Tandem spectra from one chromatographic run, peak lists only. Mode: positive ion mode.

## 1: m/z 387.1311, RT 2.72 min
124.0254:4 139.9239:5 213.0438:22 231.0538:100 232.7644:5 249.0643:28 358.0574:5 387.1338:21

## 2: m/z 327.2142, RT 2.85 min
76.9333:2 89.0594:2 181.0497:17 200.8520:2 300.1134:2 308.7627:2 327.2132:100

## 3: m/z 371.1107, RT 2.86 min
73.0291:13 141.0011:13 352.2171:22 371.1127:100

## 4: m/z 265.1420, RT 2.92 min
99.0441:7 109.0651:1 119.0858:1 121.0651:1 121.1012:2 123.0805:2 135.0798:1 137.0962:2 143.0861:1 149.0963:2 159.0796:1 159.1161:2 165.0899:2 187.1122:2 191.8559:1 205.1227:7 207.1022:3 219.1379:1 221.1154:2 247.1323:5 265.1413:100

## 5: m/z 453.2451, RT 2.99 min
81.0214:6 197.1929:7 453.2488:100

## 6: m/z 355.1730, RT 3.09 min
110.0399:3 125.0595:4 193.2167:3 250.8979:4 300.9712:3 332.0972:3 335.3647:4 337.1990:5 355.1728:100

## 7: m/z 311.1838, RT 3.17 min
51.9110:6 53.0832:4 81.0153:5 81.0581:5 99.0443:6 107.0848:6 125.0594:7 125.0959:10 179.1069:7 188.0717:6 209.1167:6 311.1825:100

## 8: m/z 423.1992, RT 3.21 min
133.9304:59 267.1190:61 357.4162:54 405.1903:100

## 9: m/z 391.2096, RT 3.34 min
373.1976:6 382.8468:4 391.2122:100

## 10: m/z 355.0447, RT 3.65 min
125.0965:7 203.0337:12 220.1299:7 242.7745:6 284.2501:8 355.0453:100

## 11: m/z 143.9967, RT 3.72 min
55.0547:3 56.9652:3 60.9871:2 71.0493:11 78.9971:3 79.0180:2 84.9598:96 85.0652:3 97.0077:18 102.9702:26 103.0542:3 116.0019:2 117.0699:3 120.0236:31 120.9807:11 121.9661:10 122.0192:100 128.0618:8 134.0123:2

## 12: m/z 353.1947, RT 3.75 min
67.0547:5 125.0957:9 209.9076:7 211.0940:8 219.2108:7 353.1928:100

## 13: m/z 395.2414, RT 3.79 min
61.0673:6 75.1032:6 95.0851:8 123.0432:6 125.0963:10 377.2301:11 387.6537:7 395.2472:100

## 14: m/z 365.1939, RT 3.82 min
64.0395:2 79.9343:2 80.0232:3 99.0443:3 109.0640:4 123.0420:3 165.0899:2 207.1015:3 249.0885:3 249.1104:39 250.1135:3 291.1212:3 303.1540:3 307.1512:15 347.1787:3 365.1933:100

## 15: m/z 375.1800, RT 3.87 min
75.9710:5 111.0805:5 125.0954:8 201.9844:7 220.9625:5 228.1057:6 235.0944:10 375.1778:100

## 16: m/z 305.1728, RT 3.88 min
95.0489:6 98.9233:5 107.0851:5 145.1019:6 156.9127:5 159.0834:6 235.0762:8 283.0846:10 287.1648:6 305.1724:100

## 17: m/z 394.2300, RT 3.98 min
95.0853:8 146.8554:7 148.1816:6 209.9998:7 223.7573:7 321.1375:6 365.2589:6 375.2150:25 394.2279:100

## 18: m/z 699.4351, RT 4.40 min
229.0739:5 241.1111:4 247.0850:2 251.0945:4 259.1214:2 269.1058:26 287.1157:6 333.1730:9 351.1845:17 369.1948:100 370.1985:10 387.2054:47 388.2099:4

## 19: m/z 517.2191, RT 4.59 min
51.0412:5 58.0292:5 198.1576:7 281.1963:7 320.1395:25 413.7295:8 517.2175:100

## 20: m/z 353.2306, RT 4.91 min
57.0704:4 69.9153:4 103.9692:4 147.1157:5 353.2298:100

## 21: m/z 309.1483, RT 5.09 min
91.0543:18 103.0544:9 105.0698:28 107.0490:81 130.0414:9 131.0488:20 131.0851:8 133.0647:77 137.0597:95 147.0439:32 147.0802:32 149.0596:16 157.0648:26 157.1011:14 161.0598:56 162.0675:100 163.0746:14 171.0809:19 175.0751:9 185.0958:29 229.0862:22 235.0752:69 249.1273:21 255.1017:22 267.1016:20 277.1221:30 291.1943:20 309.1462:89

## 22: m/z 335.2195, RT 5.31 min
52.8963:3 55.9528:3 81.0700:4 93.0699:3 94.0014:3 109.0652:3 177.1281:4 183.1014:4 335.2188:100

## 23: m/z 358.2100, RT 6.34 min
81.0700:5 83.0856:4 294.9048:4 317.1787:46 327.7685:4 335.1888:100 336.1937:8 353.1992:24

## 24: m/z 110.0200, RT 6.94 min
67.0545:15 69.0451:3 72.9373:8 77.9990:5 81.0700:5 87.0041:100 90.9476:4 96.0093:16

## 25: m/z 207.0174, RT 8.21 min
80.9479:2 113.9638:5 115.9641:100 116.0524:2 116.9721:2 124.0868:3 133.9745:32 148.0872:3 165.1136:9 165.9914:6 166.0978:6 184.0008:11

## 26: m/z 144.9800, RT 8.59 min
62.9294:21 103.9554:12 120.9651:5 121.9661:100 144.9821:3

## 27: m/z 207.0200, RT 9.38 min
115.9640:100 124.0864:3 133.9746:45 156.9909:3 165.1134:11 165.9901:3 184.0015:12

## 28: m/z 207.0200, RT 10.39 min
115.9640:100 116.9716:3 118.9684:3 133.9743:28 165.9903:3 184.0017:13

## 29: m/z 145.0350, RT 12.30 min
62.9294:4 84.9597:17 97.0076:11 102.9701:5 121.9661:23 122.0191:100 126.9552:3

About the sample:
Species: Homo sapiens
Mass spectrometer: Q Exactive
Method: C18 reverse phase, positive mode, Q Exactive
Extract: ethanol-water (9:1)
Time: visit 2
Treatment: sleep restriction/sleep loss
Material: stool
Study: ONR Primary - Stool
Tags: metabolomics, GNPS, Humans, Sleep
